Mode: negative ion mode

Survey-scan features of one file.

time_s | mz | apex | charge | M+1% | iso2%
10 | 116.929 | 5.9e5 | - | - | -
11 | 194.907 | 8.0e5 | - | - | -
21 | 94.981 | 1.7e6 | - | - | -
31 | 94.981 | 1.6e6 | - | - | -
42 | 94.981 | 1.6e6 | - | - | -
52 | 94.981 | 1.7e6 | - | - | -
87 | 885.558 | 2.1e6 | 1 | 51 | 20
87 | 788.553 | 9.4e5 | 1 | 43 | 11
88 | 654.306 | 5.8e5 | 1 | 33 | 5
89 | 766.548 | 9.4e5 | 1 | 46 | 14
90 | 870.595 | 5.9e5 | 1 | 49 | 20
92 | 868.580 | 6.2e5 | 1 | 55 | -
93 | 820.577 | 1.4e6 | 1 | 46 | 14
93 | 255.234 | 1.4e6 | 1 | 16 | 2
93 | 283.265 | 1.1e6 | 1 | 19 | 2
93 | 846.596 | 8.6e5 | 1 | 51 | -
93 | 842.565 | 5.8e5 | 1 | 49 | -
95 | 792.546 | 6.6e5 | 1 | 49 | 22
96 | 374.246 | 2.0e6 | 1 | 22 | 2
102 | 157.124 | 9.2e5 | - | - | -
125 | 192.049 | 1.5e6 | 1 | 11 | 4
125 | 157.124 | 1.1e6 | 1 | 11 | -
125 | 171.140 | 7.2e5 | 1 | 12 | -
126 | 333.093 | 1.3e6 | 1 | 17 | 4
128 | 143.108 | 8.6e5 | 1 | 8 | -
130 | 242.177 | 6.6e5 | 1 | 15 | 1
133 | 129.092 | 8.3e5 | 1 | 8 | -
139 | 405.086 | 1.0e6 | 1 | 16 | -
139 | 421.081 | 1.4e6 | - | - | -
144 | 115.077 | 1.1e6 | - | - | -
157 | 259.031 | 2.4e6 | - | - | -
157 | 115.077 | 6.6e5 | - | - | -
162 | 483.118 | 1.3e7 | 1 | 19 | 4
162 | 451.092 | 4.3e6 | 1 | 19 | -
162 | 482.121 | 3.1e6 | - | - | -
162 | 467.086 | 8.3e5 | - | - | -
162 | 259.533 | 7.7e5 | - | - | -
164 | 204.052 | 1.9e6 | 1 | 7 | 1
167 | 144.031 | 5.3e6 | 1 | 5 | -
167 | 84.009 | 2.6e6 | 1 | 3 | -
171 | 450.095 | 1.0e6 | - | - | -
172 | 423.097 | 4.4e6 | 1 | 16 | 4
172 | 422.100 | 1.1e6 | - | - | -
172 | 391.070 | 7.1e5 | 1 | 15 | 4
173 | 129.020 | 2.3e6 | - | - | -
173 | 121.030 | 6.8e5 | 1 | 7 | -
177 | 205.036 | 1.7e6 | 1 | 8 | 2
179 | 161.046 | 9.8e5 | - | - | -
183 | 259.046 | 1.3e6 | 1 | 10 | 2
186 | 129.020 | 3.3e6 | - | - | -
189 | 89.025 | 2.7e6 | - | - | -
192 | 161.010 | 2.0e6 | 1 | 5 | 2
194 | 89.025 | 2.9e6 | 1 | 4 | -
194 | 103.004 | 9.2e5 | - | - | -
198 | 135.030 | 1.8e6 | - | - | -
200 | 203.020 | 3.3e6 | - | - | -
200 | 379.070 | 1.2e6 | 1 | 14 | 3
200 | 407.065 | 1.2e6 | 1 | 17 | 3
201 | 145.015 | 9.2e6 | 1 | 6 | 1
201 | 129.020 | 4.8e6 | - | - | -
201 | 115.004 | 1.3e6 | - | - | -
206 | 94.981 | 2.1e6 | - | - | -
208 | 129.020 | 5.9e6 | - | - | -
227 | 111.009 | 1.2e6 | - | - | -
229 | 103.004 | 3.7e6 | - | - | -
230 | 75.009 | 6.8e6 | - | - | -
235 | 103.004 | 6.9e6 | - | - | -
236 | 75.009 | 1.4e7 | - | - | -
238 | 749.146 | 9.2e5 | - | - | -
239 | 178.051 | 2.0e6 | - | - | -
241 | 89.025 | 3.6e6 | - | - | -
242 | 469.102 | 1.5e7 | 1 | 17 | 4
242 | 363.075 | 8.7e6 | 1 | 13 | 3
242 | 451.091 | 3.9e6 | 1 | 19 | 5
242 | 468.105 | 3.4e6 | - | - | -
242 | 362.079 | 2.2e6 | - | - | -
242 | 450.095 | 8.7e5 | - | - | -
242 | 75.009 | 1.7e7 | - | - | -
245 | 75.009 | 1.9e7 | 1 | 2 | 1
245 | 277.021 | 1.2e6 | 1 | 11 | 2
248 | 75.009 | 1.7e7 | - | - | -
250 | 89.025 | 1.1e7 | - | - | -
252 | 71.014 | 2.9e6 | - | - | -
254 | 75.009 | 1.4e7 | - | - | -
254 | 73.030 | 8.4e5 | 1 | 4 | -
258 | 71.014 | 3.1e6 | - | - | -
260 | 75.009 | 1.0e7 | - | - | -
261 | 94.981 | 2.2e6 | - | - | -
263 | 89.025 | 1.8e7 | - | - | -
264 | 451.055 | 1.5e7 | 1 | 16 | 4
264 | 189.005 | 9.0e6 | 1 | 6 | -
264 | 450.059 | 3.9e6 | - | - | -
264 | 161.010 | 3.4e6 | - | - | -
264 | 379.017 | 2.9e6 | 1 | 15 | 3
264 | 411.043 | 2.4e6 | 1 | 12 | 4
264 | 407.065 | 1.5e6 | 1 | 14 | -
264 | 222.034 | 1.4e6 | 1 | 21 | -
264 | 437.076 | 1.0e6 | - | - | -
264 | 509.079 | 9.3e5 | 1 | 25 | -
264 | 389.018 | 7.9e5 | - | - | -
264 | 287.042 | 7.3e5 | - | - | -
264 | 307.085 | 6.8e5 | 1 | 12 | -
267 | 94.981 | 2.1e6 | - | - | -
269 | 117.020 | 2.2e7 | 1 | 4 | 1
269 | 89.025 | 1.9e7 | 1 | 3 | 1
269 | 443.069 | 9.2e6 | 1 | 16 | 4
269 | 71.014 | 3.7e6 | - | - | -
269 | 73.030 | 1.0e6 | - | - | -
269 | 379.070 | 6.6e5 | - | - | -
270 | 421.044 | 3.8e6 | 1 | 17 | 4
270 | 420.048 | 9.7e5 | - | - | -
270 | 393.049 | 8.9e5 | - | - | -
270 | 221.031 | 1.8e7 | - | - | -
270 | 149.046 | 6.4e6 | - | - | -
270 | 174.099 | 2.5e6 | - | - | -
270 | 164.072 | 1.4e6 | 1 | 11 | -
270 | 395.048 | 7.0e5 | 1 | 12 | -
275 | 71.014 | 3.4e6 | - | - | -
276 | 111.009 | 1.1e6 | - | - | -
278 | 465.051 | 9.8e5 | - | - | -
279 | 89.025 | 1.3e7 | - | - | -
281 | 94.981 | 2.3e6 | - | - | -
287 | 89.025 | 9.5e6 | - | - | -
287 | 85.030 | 6.9e5 | - | - | -
291 | 409.081 | 6.2e6 | 1 | 15 | -
291 | 408.085 | 1.6e6 | - | - | -
291 | 367.053 | 9.3e5 | - | - | -
293 | 258.062 | 3.4e6 | 1 | 10 | 2
299 | 137.105 | 1.1e6 | - | - | -
311 | 130.088 | 4.9e6 | 1 | 6 | -
321 | 130.023 | 5.9e5 | - | - | -
330 | 89.025 | 3.2e6 | - | - | -
333 | 187.025 | 6.2e5 | - | - | -
336 | 142.999 | 1.1e6 | - | - | -
338 | 137.105 | 2.5e6 | - | - | -
338 | 147.030 | 1.9e6 | - | - | -
342 | 112.988 | 1.7e6 | - | - | -
344 | 94.981 | 1.2e6 | - | - | -
345 | 83.014 | 8.0e5 | - | - | -
349 | 349.060 | 6.8e5 | - | - | -
350 | 189.005 | 9.1e5 | - | - | -
351 | 177.041 | 1.5e6 | - | - | -
354 | 347.027 | 5.5e6 | - | - | -
354 | 413.059 | 5.2e6 | - | - | -
354 | 391.034 | 4.1e6 | 1 | 13 | -
354 | 192.024 | 1.8e6 | - | - | -
354 | 87.009 | 1.6e6 | - | - | -
354 | 364.053 | 1.2e6 | 1 | 17 | 5
354 | 83.014 | 1.2e6 | 1 | 5 | -
354 | 390.037 | 1.1e6 | - | - | -
354 | 144.007 | 7.7e5 | - | - | -
356 | 129.020 | 3.0e7 | 1 | 0 | 1
356 | 111.009 | 5.3e6 | - | - | -
356 | 190.036 | 5.0e6 | - | - | -
356 | 102.020 | 2.1e6 | - | - | -
356 | 130.023 | 1.8e6 | 1 | 16 | -
356 | 101.025 | 9.5e5 | - | - | -
357 | 85.030 | 3.2e6 | 1 | 4 | -
357 | 348.030 | 7.6e5 | - | - | -
357 | 115.004 | 6.5e5 | - | - | -
359 | 142.999 | 7.2e6 | - | - | -
360 | 173.010 | 1.5e7 | 1 | 7 | 1
360 | 233.031 | 8.1e6 | 1 | 9 | -
360 | 99.009 | 6.2e6 | 1 | 4 | -
360 | 383.048 | 4.9e6 | 1 | 16 | 3
360 | 221.031 | 4.1e6 | 1 | 8 | 2
360 | 112.988 | 4.0e6 | 1 | 4 | -
360 | 365.037 | 1.9e6 | 1 | 16 | 4
360 | 401.059 | 1.7e6 | - | - | -
360 | 149.046 | 1.3e6 | - | - | -
360 | 226.997 | 1.1e6 | - | - | -
360 | 414.062 | 8.3e5 | 1 | 27 | -
361 | 147.030 | 7.5e6 | - | - | -
361 | 89.025 | 3.2e6 | - | - | -
361 | 165.041 | 1.3e6 | - | - | -
363 | 191.020 | 2.7e7 | - | - | -
363 | 101.025 | 8.7e5 | - | - | -
364 | 409.044 | 1.3e6 | 1 | 16 | -
366 | 355.053 | 5.7e6 | 1 | 12 | -
370 | 103.004 | 6.7e5 | - | - | -
373 | 75.009 | 9.0e5 | - | - | -
379 | 135.030 | 3.1e6 | - | - | -
381 | 163.025 | 1.5e7 | 1 | 6 | 1
387 | 363.039 | 3.4e6 | - | - | -
387 | 99.009 | 2.7e6 | - | - | -
387 | 335.044 | 2.6e6 | 1 | 10 | -
387 | 117.020 | 2.0e6 | - | - | -
387 | 362.042 | 8.6e5 | - | - | -
387 | 381.049 | 7.1e5 | - | - | -
387 | 334.048 | 6.0e5 | - | - | -
390 | 177.041 | 1.3e6 | - | - | -
391 | 147.030 | 3.1e6 | - | - | -
407 | 147.030 | 2.7e6 | - | - | -
408 | 177.041 | 1.4e6 | - | - | -
408 | 112.988 | 9.9e5 | - | - | -
413 | 122.086 | 9.2e5 | - | - | -
416 | 130.088 | 6.3e5 | - | - | -
419 | 254.016 | 7.8e5 | - | - | -
420 | 391.070 | 5.7e5 | - | - | -
422 | 116.072 | 9.4e5 | - | - | -
422 | 112.988 | 7.9e5 | - | - | -
423 | 147.030 | 2.3e6 | - | - | -
426 | 128.036 | 2.3e6 | - | - | -
426 | 201.026 | 6.2e5 | 1 | 12 | -
428 | 114.056 | 3.7e6 | 1 | 6 | -
428 | 120.070 | 9.5e5 | - | - | -
429 | 455.086 | 4.3e6 | 1 | 15 | 4
429 | 146.046 | 1.9e6 | 1 | 5 | -
429 | 177.041 | 1.6e6 | - | - | -
429 | 454.102 | 1.1e6 | 1 | 14 | 3
429 | 437.076 | 8.9e5 | 1 | 17 | -
429 | 454.089 | 8.3e5 | - | - | -
430 | 377.055 | 3.1e6 | 1 | 15 | 4
430 | 394.081 | 1.1e6 | 1 | 15 | -
430 | 376.058 | 7.6e5 | - | - | -
431 | 142.015 | 9.9e5 | 1 | 7 | -
431 | 119.035 | 5.7e5 | - | - | -
432 | 157.026 | 1.1e7 | 1 | 6 | 2
432 | 172.026 | 8.6e6 | 1 | 7 | 1
432 | 187.025 | 8.4e6 | 1 | 8 | 1
432 | 113.036 | 4.6e6 | 1 | 4 | 2
432 | 154.999 | 1.2e6 | - | - | -
432 | 75.009 | 1.1e6 | - | - | -
432 | 203.020 | 9.0e5 | 1 | 7 | -
432 | 169.015 | 5.6e5 | 1 | 7 | -
433 | 349.054 | 3.3e6 | 1 | 12 | -
433 | 274.057 | 1.5e6 | 1 | 11 | 2
433 | 395.065 | 8.7e5 | - | - | -
434 | 175.025 | 3.0e6 | 1 | 6 | -
434 | 303.048 | 1.1e6 | 1 | 9 | 13
434 | 101.025 | 6.6e5 | - | - | -
435 | 147.030 | 3.0e6 | - | - | -
437 | 152.996 | 6.8e5 | - | - | -
438 | 115.004 | 4.7e6 | 1 | 4 | -
438 | 383.048 | 1.5e6 | 1 | 13 | -
438 | 174.041 | 1.0e6 | - | - | -
440 | 191.020 | 1.5e7 | 1 | 7 | 2
440 | 391.034 | 1.7e6 | 1 | 15 | -
440 | 422.064 | 9.2e5 | - | - | -
441 | 129.020 | 1.1e7 | - | - | -
444 | 147.030 | 3.6e6 | - | - | -
444 | 180.067 | 1.4e6 | 1 | 8 | -
446 | 190.094 | 2.0e6 | - | - | -
447 | 423.060 | 3.8e6 | - | - | -
447 | 461.075 | 1.2e6 | 1 | 21 | 5
447 | 94.981 | 7.9e5 | - | - | -
451 | 261.062 | 8.0e6 | 1 | 11 | -
452 | 88.004 | 9.6e5 | - | - | -
453 | 105.020 | 7.8e6 | - | - | -
453 | 171.030 | 1.4e6 | 1 | 8 | -
455 | 217.036 | 8.7e5 | - | - | -
455 | 112.988 | 6.5e5 | - | - | -
456 | 476.087 | 1.3e6 | 1 | 17 | -
456 | 375.075 | 6.2e5 | 1 | 14 | -
456 | 88.004 | 1.3e6 | - | - | -
456 | 305.033 | 7.8e5 | - | - | -
456 | 130.015 | 6.9e5 | - | - | -
458 | 219.032 | 1.7e6 | - | - | -
459 | 320.044 | 1.3e6 | - | - | -
459 | 206.031 | 9.0e6 | 1 | 7 | -
459 | 103.004 | 5.6e5 | - | - | -
461 | 145.015 | 1.2e7 | - | - | -
461 | 147.030 | 4.1e6 | - | - | -
461 | 94.981 | 2.0e6 | - | - | -
461 | 89.025 | 1.0e6 | - | - | -
462 | 406.045 | 1.4e6 | 1 | 14 | -
462 | 421.056 | 7.6e5 | - | - | -
465 | 89.025 | 1.1e6 | - | - | -
465 | 405.049 | 6.8e5 | - | - | -
468 | 440.087 | 7.8e5 | - | - | -
470 | 94.981 | 2.3e6 | - | - | -
470 | 323.063 | 8.2e5 | - | - | -
470 | 171.042 | 6.2e5 | 1 | 9 | -
475 | 469.102 | 1.1e6 | 1 | 19 | -
476 | 71.014 | 6.7e5 | - | - | -
479 | 129.020 | 9.4e6 | - | - | -
479 | 130.015 | 1.7e6 | 1 | 5 | -
479 | 337.042 | 1.0e6 | 1 | 10 | -
479 | 401.059 | 7.4e5 | 1 | 16 | -
479 | 409.044 | 7.0e5 | 1 | 14 | -
479 | 261.026 | 6.4e5 | - | - | -
480 | 369.009 | 6.0e5 | - | - | -
482 | 173.017 | 8.0e5 | - | - | -
482 | 173.002 | 7.7e5 | - | - | -
483 | 87.009 | 1.6e6 | - | - | -
483 | 373.023 | 7.6e5 | 1 | 13 | 6
483 | 166.055 | 7.4e5 | - | - | -
483 | 378.049 | 6.0e5 | - | - | -
484 | 351.039 | 5.7e5 | 1 | 12 | -
485 | 99.009 | 2.2e6 | - | - | -
485 | 124.988 | 1.7e6 | - | - | -
486 | 381.049 | 1.4e6 | 1 | 14 | -
486 | 173.010 | 1.4e8 | 1 | 7 | 1
486 | 142.999 | 1.0e7 | 1 | 5 | -
486 | 335.044 | 7.5e6 | - | - | -
486 | 345.028 | 3.3e6 | 1 | 12 | -
486 | 355.053 | 2.7e6 | 1 | 12 | 3
486 | 94.981 | 2.4e6 | - | - | -
486 | 309.047 | 2.3e6 | 1 | 12 | 4
486 | 363.039 | 2.1e6 | 1 | 11 | -
486 | 334.048 | 1.8e6 | - | - | -
486 | 88.004 | 1.0e6 | - | - | -
486 | 71.014 | 9.3e5 | - | - | -
486 | 344.032 | 8.4e5 | - | - | -
486 | 362.042 | 5.6e5 | - | - | -
488 | 316.037 | 1.0e6 | - | - | -
488 | 128.983 | 9.1e5 | - | - | -
488 | 116.983 | 7.7e5 | - | - | -
488 | 343.053 | 6.1e5 | 1 | 12 | 3
489 | 317.033 | 4.1e6 | 1 | 10 | 2
489 | 353.054 | 1.6e6 | 1 | 8 | -
489 | 336.047 | 7.0e5 | - | - | -
489 | 350.055 | 5.7e5 | 1 | 14 | -
489 | 307.049 | 1.9e7 | 1 | 10 | -
489 | 306.052 | 4.6e6 | - | - | -
489 | 249.043 | 8.2e5 | 1 | 8 | -
489 | 201.052 | 7.7e5 | - | - | -
489 | 172.951 | 5.7e5 | - | - | -
491 | 195.052 | 1.1e6 | - | - | -
495 | 135.030 | 1.1e9 | 1 | 6 | -
496 | 103.004 | 1.1e7 | - | - | -
496 | 309.064 | 1.2e6 | 1 | 20 | -
496 | 341.019 | 7.7e5 | 1 | 18 | -
498 | 314.027 | 8.7e5 | - | - | -
498 | 279.054 | 2.5e8 | - | - | -
498 | 278.058 | 6.7e7 | - | - | -
498 | 163.025 | 5.8e7 | 1 | 6 | 1
498 | 135.025 | 1.4e7 | - | - | -
498 | 165.041 | 8.6e6 | 1 | 7 | -
498 | 134.988 | 7.2e6 | - | - | -
498 | 135.071 | 6.1e6 | - | - | -
498 | 117.020 | 5.8e6 | - | - | -
498 | 245.044 | 5.3e6 | 1 | 5 | 3
498 | 295.013 | 4.8e6 | 1 | 8 | 5
498 | 281.058 | 4.7e6 | - | - | -
498 | 431.051 | 4.6e6 | 1 | 17 | -
498 | 135.023 | 4.4e6 | - | - | -
498 | 89.025 | 4.4e6 | - | - | -
498 | 327.058 | 3.7e6 | 1 | 10 | -
498 | 135.020 | 1.8e6 | - | - | -
498 | 459.045 | 1.1e6 | - | - | -
498 | 211.002 | 6.6e5 | - | - | -
498 | 391.002 | 6.6e5 | - | - | -
499 | 137.034 | 1.4e7 | 1 | 5 | -
499 | 271.068 | 1.1e7 | 1 | 10 | 5
499 | 75.009 | 1.0e7 | 1 | 3 | -
499 | 154.999 | 2.4e6 | - | - | -
499 | 135.022 | 2.2e6 | - | - | -
499 | 71.014 | 1.9e6 | - | - | -
499 | 293.050 | 1.8e6 | 1 | 10 | -
499 | 299.063 | 1.7e6 | - | - | -
501 | 135.026 | 1.5e7 | - | - | -
501 | 321.045 | 6.4e5 | - | - | -
502 | 280.057 | 2.0e7 | - | - | -
502 | 313.024 | 1.1e7 | - | - | -
502 | 135.073 | 4.4e6 | - | - | -
502 | 134.990 | 4.3e6 | - | - | -
502 | 279.070 | 1.3e6 | - | - | -
502 | 278.933 | 6.6e5 | - | - | -
502 | 279.177 | 6.1e5 | - | - | -
502 | 279.074 | 5.8e5 | - | - | -
504 | 135.047 | 9.0e5 | - | - | -
505 | 135.036 | 5.5e6 | - | - | -
505 | 315.058 | 9.1e5 | - | - | -
507 | 281.052 | 2.6e7 | 1 | 9 | 3
507 | 96.970 | 6.1e6 | - | - | -
507 | 309.047 | 4.6e6 | 1 | 12 | 5
507 | 158.994 | 6.5e5 | - | - | -
508 | 275.042 | 6.1e5 | - | - | -
508 | 115.004 | 1.6e7 | - | - | -
508 | 145.009 | 4.4e6 | - | - | -
508 | 195.811 | 1.5e6 | - | - | -
510 | 147.019 | 7.4e6 | - | - | -
510 | 144.967 | 2.9e6 | - | - | -
510 | 208.986 | 2.2e6 | - | - | -
510 | 197.808 | 1.9e6 | - | - | -
510 | 135.036 | 1.7e6 | - | - | -
510 | 323.044 | 1.3e6 | - | - | -
510 | 199.806 | 9.9e5 | - | - | -
510 | 290.041 | 6.4e5 | - | - | -
510 | 196.986 | 5.9e5 | - | - | -
511 | 99.009 | 2.6e6 | - | - | -
511 | 144.007 | 1.5e6 | - | - | -
511 | 210.983 | 7.2e5 | - | - | -
511 | 175.045 | 5.6e5 | - | - | -
513 | 145.015 | 8.4e8 | 1 | 6 | -
513 | 291.036 | 2.6e7 | 1 | 11 | -
513 | 115.004 | 1.9e7 | 1 | 4 | -
513 | 87.009 | 5.5e6 | 1 | 4 | -
513 | 289.038 | 5.0e6 | - | - | -
513 | 337.042 | 3.8e6 | 1 | 11 | 4
513 | 71.014 | 3.8e6 | - | - | -
513 | 214.997 | 1.9e6 | - | - | -
513 | 288.042 | 1.2e6 | - | - | -
513 | 226.013 | 9.5e5 | 1 | 2 | 34
514 | 180.991 | 1.0e7 | 1 | 6 | 34
514 | 174.041 | 8.5e6 | - | - | -
514 | 96.970 | 7.9e6 | - | - | -
514 | 216.994 | 6.5e5 | - | - | -
516 | 335.044 | 3.1e6 | - | - | -
